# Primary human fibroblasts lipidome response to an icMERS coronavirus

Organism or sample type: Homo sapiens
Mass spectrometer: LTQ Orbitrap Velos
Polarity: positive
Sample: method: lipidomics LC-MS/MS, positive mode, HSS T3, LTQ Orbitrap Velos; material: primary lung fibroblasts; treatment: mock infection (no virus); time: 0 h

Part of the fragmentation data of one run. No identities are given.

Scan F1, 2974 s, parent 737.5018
m/e	184.0654	481.2920	551.5784	552.5703	639.5162	679.5320
relative abundance	43	47	47	450	999	404

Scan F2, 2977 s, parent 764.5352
m/e	146.9824	184.0736	185.0762	577.5189	578.5236	579.5266	581.4543	623.4927	666.4585
relative abundance	63	897	65	116	188	999	124	72	54

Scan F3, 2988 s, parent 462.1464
m/e	147.0650	149.0450	150.0435	167.0554	341.0182	342.0182	359.0285	360.0290	430.0894
relative abundance	49	304	75	56	295	998	340	999	340

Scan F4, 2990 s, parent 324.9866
m/e	83.0965	109.1191	181.2277	197.2361	220.2205	222.1047	225.1863	236.0826	237.1940	248.2702	261.1973	265.2221	266.0009	267.2499	269.2389	283.2963	287.3578	289.2483	291.3522	293.2629	305.6718	307.3790
relative abundance	72	130	86	67	108	44	117	58	77	45	49	190	73	148	362	269	102	261	59	69	108	999

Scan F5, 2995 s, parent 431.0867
m/e	341.0716	342.0306	343.0174	358.9973	360.0558	361.0125
relative abundance	204	355	999	67	100	289

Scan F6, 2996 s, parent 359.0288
m/e	105.0416	115.0555	123.0779	144.0246	147.0800	149.0480	165.1541	170.1518	191.1083	240.7879	255.2505	271.2759	273.1660	299.2239	301.2508	327.2814	331.4109	340.3610	341.4165	342.3216	343.1719	349.2586
relative abundance	107	91	95	126	380	193	207	201	185	414	136	237	182	406	304	371	114	427	999	134	227	146

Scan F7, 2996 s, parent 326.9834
m/e	89.1039	174.9557	193.0653	205.2412	221.2050	223.2707	250.9886	267.2051	268.2526	281.3463	291.2647	299.1984	308.2025	309.2256	310.2644	317.1812	318.2816
relative abundance	76	47	77	45	56	49	999	152	77	52	68	77	77	306	111	60	79

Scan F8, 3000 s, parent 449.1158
m/e	136.0846	147.0649	149.0454	149.0622	150.0444	151.0418	155.1074	169.0527	225.0477	227.0406	229.0374	272.9076	327.9885	328.9868	341.0038	343.0157	344.0159	345.0140	361.0269	362.0271	363.0243	387.4570
relative abundance	49	53	351	73	88	442	59	61	49	96	49	52	49	52	73	477	311	880	495	350	999	47

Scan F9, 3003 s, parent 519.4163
m/e	203.2398	233.2822	299.3298	311.3191	400.4099	419.4922	429.7805	432.9329	433.7396	443.5191	445.4548	459.6513	461.4932	463.4390	474.5390	477.4710	483.4371	484.5630	489.9679	491.3590	502.8796	510.8657
relative abundance	134	129	275	133	205	215	135	201	172	177	186	537	743	314	412	224	544	341	473	132	999	198

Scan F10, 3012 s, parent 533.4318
m/e	173.2084	207.1900	208.2141	237.0525	293.3221	345.3404	347.2997	379.4471	443.3328	457.5097	459.5503	473.5665	475.5220	476.6795	487.5846	489.7159	497.5924	498.5889	505.6114	515.6135	516.5943	525.2579
relative abundance	70	59	64	52	54	55	87	78	58	55	72	172	144	73	74	53	79	61	69	999	214	230

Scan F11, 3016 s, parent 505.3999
m/e	223.1566	237.1942	283.3407	445.5382	447.4679	449.3938	459.5273	463.3964	469.5299	473.3450	487.5022	488.5266	493.7721	496.2310	497.1897
relative abundance	52	41	49	51	122	53	94	59	111	44	999	294	73	51	202

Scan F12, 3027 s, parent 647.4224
m/e	479.2355	535.2979	591.3606	647.4230
relative abundance	69	544	999	848

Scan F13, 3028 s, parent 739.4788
m/e	121.1020	184.0735	185.0775	203.1793	237.2221	301.1431	311.2584	312.2616	345.6679	378.8085	466.8033	488.7440	555.4932	598.4916	641.4415	647.4231
relative abundance	79	999	64	80	49	91	284	273	45	49	42	42	59	643	762	137

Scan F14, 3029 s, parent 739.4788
m/e	597.6699	598.5495	641.5497	647.4855	722.4343
relative abundance	98	999	281	64	120

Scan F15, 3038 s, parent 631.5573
m/e	163.0488	163.9942	173.1288	190.1040	215.1644	229.1857	267.2237	271.3126	272.2271	289.2786	290.2851	328.2736	342.4009	345.3646	346.2864	347.2275	556.6390	557.6212	573.5563	612.7894	613.7043	614.6245
relative abundance	224	121	110	112	106	126	199	154	160	220	217	134	107	596	999	364	213	151	117	156	390	106

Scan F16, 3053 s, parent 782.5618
m/e	184.0088	185.0592	185.9803	599.5884	628.6650	722.5658	723.6100	765.5918
relative abundance	999	208	108	150	53	50	622	44

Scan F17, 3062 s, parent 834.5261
m/e	207.9295	627.6651	649.6390	736.7617	747.5872
relative abundance	163	247	999	91	506

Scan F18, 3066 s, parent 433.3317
m/e	85.0145	99.1034	127.0632	141.0309	149.0238	163.2127	275.0999	289.1733	293.1146	307.2420	321.0004	322.9265	375.3607	377.4637	415.4716	416.3927
relative abundance	367	136	505	654	219	43	999	778	197	303	135	77	86	55	337	130

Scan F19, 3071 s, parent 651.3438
m/e	277.2816	295.3073	322.0457	595.5152	632.8499	634.2534
relative abundance	126	856	432	76	67	999

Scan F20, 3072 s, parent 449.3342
m/e	85.1087	87.0970	99.1345	100.1110	141.0818	142.0953	143.1064	149.0274	150.0361	193.1753	203.1486	289.2565	290.2041	291.1833	308.3433	309.3753	403.7364	404.4223	413.6558	431.5198	433.2277
relative abundance	241	46	266	128	883	731	197	56	64	83	52	566	642	927	343	308	73	79	123	999	138

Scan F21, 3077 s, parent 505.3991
m/e	123.0668	321.3415	431.4674	445.4700	447.4857	463.4317	487.5416	488.5600	497.0858
relative abundance	41	43	54	140	89	67	999	179	71

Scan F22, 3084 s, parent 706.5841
m/e	184.0292	184.9982	186.0060	687.6562	688.6721
relative abundance	999	302	193	67	92

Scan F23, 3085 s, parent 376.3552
m/e	113.0044	122.0853	123.0486	144.1052	165.1212	184.0258	195.1191	203.1841	271.2797	289.2012	290.1623	302.1729	306.1848	317.1834	320.3032	323.2644	334.3690	340.2797	341.4167	357.3958	358.3106	359.3696
relative abundance	110	118	165	124	106	486	224	132	173	220	173	296	103	190	166	114	162	185	145	159	999	585

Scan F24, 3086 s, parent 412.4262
m/e	171.0051	189.0159	300.3267	301.1410	345.9662	366.4097	370.3676	394.4036
relative abundance	104	254	198	999	43	130	179	157

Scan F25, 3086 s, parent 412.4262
m/e	213.1397	272.1761	294.3077	296.3675	297.7281	301.2236	306.2984	340.3734	354.1913	356.4059	359.4249	368.3759	370.4330	374.2255	374.8713	377.4134	382.4676	384.4237	393.6923	395.4015	396.4262	404.1271
relative abundance	54	45	47	66	75	811	50	54	91	74	48	95	838	220	56	125	71	999	167	621	47	270

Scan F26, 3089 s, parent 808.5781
m/e	183.9911	184.9594	185.9539	625.7259	749.5822
relative abundance	999	170	44	45	201

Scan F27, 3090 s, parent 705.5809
m/e	183.9878	184.9703	185.9829	686.6837	687.6338
relative abundance	999	284	80	67	126

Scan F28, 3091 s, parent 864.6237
m/e	184.0742	237.0784	540.6379	601.3115	651.7963	678.9897	679.7352	681.7722	749.7100	777.6118	779.7614	805.7858	806.8044	839.1216	846.8483	847.7770
relative abundance	108	41	48	63	95	86	725	48	42	52	220	342	999	50	219	58

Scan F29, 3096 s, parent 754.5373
m/e	183.9789	571.5607	694.5568	695.5560	696.6490
relative abundance	999	102	86	592	41

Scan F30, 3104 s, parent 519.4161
m/e	425.7810	431.4354	459.5388	460.5514	461.4608	462.3600	473.5296	477.4624	483.6744	501.5502	502.5381	507.7938	510.7882
relative abundance	55	47	179	51	178	41	45	62	127	999	104	52	90

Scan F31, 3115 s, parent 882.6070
m/e	183.9920	448.4456	570.5490	622.0970	688.6301	697.8251	698.5262	715.6851	740.7339	742.8600	766.7827	788.6348	794.2651	795.6956	796.8255	806.6602	821.8552	822.7679	823.9803	824.7205	839.7809	864.7470
relative abundance	999	67	110	139	75	150	76	111	72	62	72	76	65	887	101	95	71	144	182	223	63	133

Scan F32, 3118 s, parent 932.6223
m/e	286.8912	309.3347	557.4352	590.4619	603.2950	648.2267	664.4064	671.9919	690.6290	691.3635	768.7977	770.5167	800.8726	815.7285	819.9641	828.1667	856.8809	869.6448	872.6856	873.6626	874.8275	914.6385
relative abundance	345	149	110	103	127	280	175	146	121	145	165	209	100	116	102	224	122	219	177	218	470	999

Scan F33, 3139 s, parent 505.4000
m/e	153.0671	189.1111	209.1979	266.2372	320.2970	347.2795	361.3396	379.3530	411.4089	420.4085	444.8851	448.4109	449.5414	459.4521	460.4187	469.6533	483.0515	486.5567	487.5933	488.5182	496.4142	497.2335
relative abundance	47	48	56	74	46	57	80	91	49	57	44	46	193	45	63	108	50	100	999	270	46	54

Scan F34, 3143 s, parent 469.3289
m/e	188.9876	213.1614	217.0947	241.2745	255.2753	313.3599	329.2667	330.2975	356.7007	366.3573	391.4509	395.3897	408.4465	410.2704	411.4883	413.5078	425.3605	433.5108	450.5524	452.4434	460.9233	461.5265
relative abundance	43	64	45	42	46	43	894	88	46	52	54	74	53	128	49	73	65	49	526	999	87	42

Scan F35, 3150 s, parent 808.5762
m/e	183.9712	184.9522	623.6111	625.6483	721.6652	726.7382	748.6104	749.6718
relative abundance	999	188	54	67	50	76	77	245

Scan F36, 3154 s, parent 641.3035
m/e	249.2753	267.2434	340.0371	623.4717	624.3307
relative abundance	51	799	371	200	999

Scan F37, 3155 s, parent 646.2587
m/e	273.2943	323.6777	342.1521	343.4269	388.4071	502.4630	527.4217	529.7505	546.9200	559.7213	585.7580	586.8803	588.3048	596.5875	600.5822	603.6632	604.7667	613.7842	627.6505	628.8000	629.6572	630.2665
relative abundance	63	64	73	118	67	94	67	182	62	166	105	161	319	73	122	201	62	70	767	999	214	158

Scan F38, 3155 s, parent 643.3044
m/e	249.2793	267.2243	268.3102	269.1724	285.2800	340.0688	341.1221	342.0755	625.5652	626.3331
relative abundance	50	620	227	239	46	63	126	235	336	999

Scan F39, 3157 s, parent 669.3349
m/e	523.5905	542.7385	544.6341	545.5587	571.5608	606.7501	650.8195	651.7588	652.4998
relative abundance	94	73	327	999	45	53	80	130	63

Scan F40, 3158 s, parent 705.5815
m/e	183.9939	185.0059	186.0362	687.6902
relative abundance	999	259	115	113

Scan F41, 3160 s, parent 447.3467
m/e	85.0621	99.0590	141.0792	149.0022	289.1321	307.2224
relative abundance	243	177	805	84	999	346

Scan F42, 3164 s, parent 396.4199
m/e	88.0950	102.1099	125.0990	168.0869	180.0730	183.1370	246.9791	269.1696	284.2827	285.2283	298.3688	299.3226	313.1565	336.4157	337.2034	338.2922	369.3876	376.3450	378.4215	379.4285	380.3213	387.9654
relative abundance	129	83	40	41	64	87	49	95	107	69	279	59	58	104	60	55	40	61	999	472	81	86

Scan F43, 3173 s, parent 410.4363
m/e	95.0923	123.1378	125.0463	132.1192	140.1711	151.1694	157.0630	158.1924	179.1026	193.2154	209.1064	269.0544	299.2177	308.3836	312.3294	328.3833	350.3148	353.3748	354.3624	381.4193	392.4598	393.4126
relative abundance	66	77	61	80	53	111	53	214	55	72	48	64	47	58	691	132	204	46	63	45	999	800

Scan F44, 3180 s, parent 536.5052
m/e	281.0428	385.2728	503.2316	518.6094	519.4089	520.2765
relative abundance	123	50	248	999	485	116

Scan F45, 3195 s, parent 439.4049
m/e	109.0794	123.1465	125.1210	165.1084	193.1152	327.2860	348.8271	383.3106	403.4857	410.8461	411.7092	421.4810	422.4899	430.5034
relative abundance	95	113	43	115	41	131	77	213	116	57	59	999	141	62

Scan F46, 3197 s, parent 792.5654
m/e	605.6719	606.6978	607.6625	650.7083	651.6537	733.5958
relative abundance	128	193	999	41	322	87

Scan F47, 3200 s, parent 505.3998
m/e	123.0057	179.1749	279.2239	439.5356	445.5036	449.5065	458.5595	459.5156	469.6763	473.5696	486.7734	487.5578	488.5834	497.0011	497.7484
relative abundance	64	43	41	70	49	119	42	74	65	57	116	999	147	148	50

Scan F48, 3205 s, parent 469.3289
m/e	329.3204	330.3369	369.4101	383.3244	409.4458	413.4529	423.4594	427.4698	433.5143	434.5190	451.5216	452.5403	461.2549
relative abundance	469	148	47	59	72	41	104	85	95	124	999	862	43

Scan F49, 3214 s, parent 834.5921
m/e	184.0397	185.0334	186.0124	649.7528	747.6479	775.7637
relative abundance	999	270	69	80	861	42

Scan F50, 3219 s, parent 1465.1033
m/e	732.6745	733.6741	746.7061	747.7701	915.7898	916.7728	1406.3124
relative abundance	999	838	133	108	53	48	47

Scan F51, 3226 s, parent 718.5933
m/e	184.0284	185.0242	575.6149	576.6988	577.6456	700.7050
relative abundance	999	106	53	85	544	96

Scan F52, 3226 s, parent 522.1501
m/e	109.1012	147.0659	149.0451	167.0557	184.0737	221.0845	239.0952	281.0514	299.0620	326.9663	341.0181	344.9766	359.0283	415.0371	503.5026	504.5142
relative abundance	60	101	550	92	50	144	51	999	968	118	121	206	120	413	89	42

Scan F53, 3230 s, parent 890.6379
m/e	705.8536	707.5312	758.7421	759.7067	760.6359	805.1934	805.8304	831.3809	832.7293	872.9201	873.8383
relative abundance	142	110	254	999	48	61	57	86	391	99	50

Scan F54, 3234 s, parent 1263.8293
m/e	331.0348	447.5161	603.5520	613.7714	634.6827	701.6176	782.8827	788.6853	793.9173	806.9272	811.0364	872.8896	956.9886	970.2725	971.0021	972.2817	972.9066	1069.6954	1186.8259	1217.9619	1244.9912	1245.9403
relative abundance	76	206	152	272	67	274	152	64	107	156	84	267	462	369	279	606	999	275	86	108	94	425

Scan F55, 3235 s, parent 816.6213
m/e	184.0173	629.6993	630.7027	631.6775	675.6401	718.6221	757.5997	758.7880	798.8766
relative abundance	206	41	84	999	811	129	109	82	50

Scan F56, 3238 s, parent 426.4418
m/e	102.0892	153.1590	158.9711	198.1216	226.0959	259.1889	296.3448	299.2787	313.3456	314.3541	315.3594	321.2866	324.3388	366.2679	370.4376	380.3588	382.2294	384.4432	391.3015	408.4394	409.4322	417.4260
relative abundance	83	69	104	59	84	174	112	112	77	78	161	218	75	283	97	120	91	300	69	957	999	142

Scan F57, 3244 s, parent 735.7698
m/e	184.0735	185.0770	186.0778	187.0814	368.3889	369.3922
relative abundance	999	265	299	71	410	393

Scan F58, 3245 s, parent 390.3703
m/e	109.0167	110.0722	124.0758	135.0446	138.9752	154.1027	163.1408	165.1132	223.1755	251.2452	288.2799	292.3621	313.3138	332.3207	347.4293	348.3586	354.3424	372.3297	373.3419	374.4258
relative abundance	71	80	76	128	115	47	59	103	54	73	79	999	137	200	103	125	102	473	479	162

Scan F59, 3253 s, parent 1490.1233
m/e	732.6514	733.6655	746.6705	747.6481	758.6893	759.7003	772.6716	773.7732	916.7029	941.8157	942.8127	1432.1500
relative abundance	861	683	127	134	999	915	148	102	50	41	54	101

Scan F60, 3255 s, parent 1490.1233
m/e	732.6187	746.6578	758.6408	772.6675	915.6421	941.6781	1431.2196
relative abundance	913	128	999	116	51	44	50

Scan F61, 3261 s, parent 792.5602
m/e	605.6859	606.7070	607.6653	651.6511
relative abundance	111	169	793	999

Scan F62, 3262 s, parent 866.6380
m/e	653.7280	681.6299	683.4925	725.6569	781.6335	806.9234	807.7363	808.7493
relative abundance	116	999	160	121	391	75	146	702

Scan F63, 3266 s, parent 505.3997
m/e	149.0153	203.0595	235.2163	239.1181	259.1600	264.2781	281.1249	293.3190	349.3448	371.3656	405.6621	417.5047	439.4333	445.4698	446.2893	447.5009	463.3937	475.5457	486.5034	488.5858	496.9369	497.5481
relative abundance	199	121	158	188	174	118	123	161	173	148	130	198	289	446	243	999	225	188	396	822	367	285
